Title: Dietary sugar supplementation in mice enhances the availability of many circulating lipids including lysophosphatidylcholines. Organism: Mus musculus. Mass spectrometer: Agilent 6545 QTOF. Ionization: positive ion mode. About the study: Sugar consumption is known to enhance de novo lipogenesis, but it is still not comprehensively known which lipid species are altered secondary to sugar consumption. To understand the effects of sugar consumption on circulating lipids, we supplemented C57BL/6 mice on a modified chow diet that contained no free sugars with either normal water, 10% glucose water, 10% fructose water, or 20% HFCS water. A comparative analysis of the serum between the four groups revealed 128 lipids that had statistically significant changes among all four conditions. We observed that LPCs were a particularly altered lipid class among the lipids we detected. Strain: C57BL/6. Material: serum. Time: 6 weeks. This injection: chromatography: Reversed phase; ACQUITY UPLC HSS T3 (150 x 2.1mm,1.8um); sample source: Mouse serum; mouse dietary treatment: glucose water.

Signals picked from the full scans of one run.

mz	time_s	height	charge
810.6	1114	1.4e4	1
833.7	1114	1.8e3	1
689.5	1115	3.4e3	1
754.6	1115	2.4e3	1
684.6	1115	1.8e3	1
753.6	1126	2.5e3	1
804.6	1127	1.7e3	1
701.4	1128	4.3e3	-
721.5	1130	2.1e3	1
750.6	1131	7.6e5	1
764.6	1131	4.5e5	1
663.5	1131	2.2e5	1
680.5	1131	4.9e4	1
778.6	1131	3.3e4	1
1347.9	1131	1.4e4	1
707.5	1131	8.8e3	1
1342.9	1131	8.3e3	1
736.5	1131	7.3e3	1
685.4	1131	4.5e4	1
702.4	1131	1.9e3	-
830.6	1137	2.0e3	1
615.5	1143	1.8e3	1
714.6	1148	1.8e3	1
641.5	1148	4.6e3	-
804.6	1149	3.4e3	1
636.6	1149	2.4e3	1
826.6	1149	1.8e3	1
512.4	1150	8.5e3	1
642.5	1150	2.3e3	1
714.6	1157	2.6e3	1
806.6	1159	3.2e3	1
813.7	1167	1.3e4	1
835.7	1167	4.8e3	1
652.7	1170	5.6e3	1
666.7	1170	2.8e3	1
565.6	1171	3.5e3	1
587.5	1171	3.0e3	1
782.6	1176	1.8e3	1
832.7	1185	3.3e4	1
810.7	1185	1.1e4	1
